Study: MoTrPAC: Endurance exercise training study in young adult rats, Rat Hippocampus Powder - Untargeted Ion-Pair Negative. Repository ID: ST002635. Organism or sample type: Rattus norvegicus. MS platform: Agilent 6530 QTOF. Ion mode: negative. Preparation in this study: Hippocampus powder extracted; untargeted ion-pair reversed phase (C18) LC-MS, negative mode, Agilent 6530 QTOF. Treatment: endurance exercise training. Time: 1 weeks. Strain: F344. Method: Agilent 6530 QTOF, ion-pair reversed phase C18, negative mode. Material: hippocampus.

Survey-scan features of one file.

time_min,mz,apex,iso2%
14.07,993.042,1.1e3,-
14.07,1166.081,1.1e3,-
14.07,494.333,1.1e3,-
14.09,303.204,2.6e3,-
14.09,1105.048,1.8e3,-
14.09,1077.051,1.6e3,-
14.09,1057.046,1.5e3,-
14.09,985.021,1.4e3,-
14.09,1095.057,1.4e3,-
14.09,1176.067,1.3e3,-
14.09,1063.058,1.3e3,-
14.09,1124.057,1.1e3,-
14.09,562.256,1.1e3,-
14.09,957.046,1.1e3,-
14.09,941.032,1.1e3,-
14.09,936.062,1.0e3,-
14.09,1003.049,1.0e3,-
14.10,1067.050,1.8e3,-
14.10,1197.057,1.7e3,-
14.10,1107.060,1.6e3,-
14.10,1073.054,1.5e3,-
14.10,1140.072,1.5e3,-
14.10,1151.051,1.5e3,-
14.10,1081.045,1.4e3,-
14.10,1061.045,1.3e3,-
14.10,973.034,1.1e3,-
14.10,943.034,9.9e2,-
14.10,1086.070,9.9e2,-
14.12,1127.059,1.9e3,-
14.12,1129.052,1.8e3,-
14.12,1091.050,1.8e3,-
14.12,251.132,1.7e3,-
14.12,1009.055,1.5e3,-
14.12,1079.053,1.4e3,-
14.12,1042.600,1.3e3,-
14.12,1103.051,1.3e3,-
14.12,834.043,1.2e3,-
14.12,961.036,1.2e3,-
14.12,1056.062,1.2e3,-
14.12,449.334,1.2e3,-
14.12,542.318,1.1e3,-
14.12,498.296,1.1e3,-
14.12,1130.650,9.9e2,-
14.14,1157.048,2.7e3,-
14.14,389.309,2.4e3,-
14.14,1193.062,1.8e3,-
14.14,1147.056,1.7e3,-
14.14,1087.047,1.5e3,-
14.14,1097.050,1.5e3,-
14.14,1029.042,1.5e3,-
14.14,1027.036,1.4e3,-
14.14,987.040,1.4e3,76
14.14,1100.053,1.4e3,-
14.14,1162.072,1.3e3,-
14.14,998.575,1.3e3,-
14.14,1037.052,1.3e3,-
14.14,954.547,1.3e3,-
14.14,996.041,1.2e3,-
14.14,1084.074,1.2e3,-
14.14,1032.052,1.2e3,-
14.14,1012.054,1.2e3,-
14.14,512.308,1.2e3,-
14.14,1018.057,1.1e3,-
14.14,910.525,1.1e3,-
14.14,481.302,1.0e3,-
14.15,1051.022,1.7e3,-
14.15,1095.036,1.4e3,-
14.15,934.037,9.9e2,-
14.17,484.277,2.5e3,-
14.17,1163.065,2.1e3,-
14.17,1177.061,1.9e3,-
14.17,1119.053,1.8e3,-
14.17,1113.050,1.8e3,-
14.17,1155.057,1.7e3,-
14.17,1109.053,1.7e3,106
14.17,1160.063,1.7e3,-
14.17,1094.059,1.7e3,-
14.17,1121.055,1.7e3,-
14.17,1077.041,1.7e3,-
14.17,1186.072,1.6e3,-
14.17,1042.056,1.5e3,-
14.17,1093.051,1.5e3,-
14.17,1170.071,1.3e3,-
14.17,1158.072,1.3e3,-
14.17,407.265,1.2e3,-
14.17,947.030,1.2e3,-
14.17,946.033,9.9e2,-
14.19,1167.056,2.3e3,-
14.19,1149.057,1.9e3,-
14.19,1101.047,1.8e3,-
14.19,1161.043,1.8e3,-
14.19,1136.062,1.3e3,-
14.19,966.022,1.1e3,-
14.19,1060.046,1.1e3,-
14.20,741.790,3.4e3,-
14.20,391.280,2.5e3,-
14.20,1131.015,2.1e3,-
14.20,1197.025,1.7e3,-
14.20,1137.029,1.7e3,-
14.20,1039.008,1.5e3,-
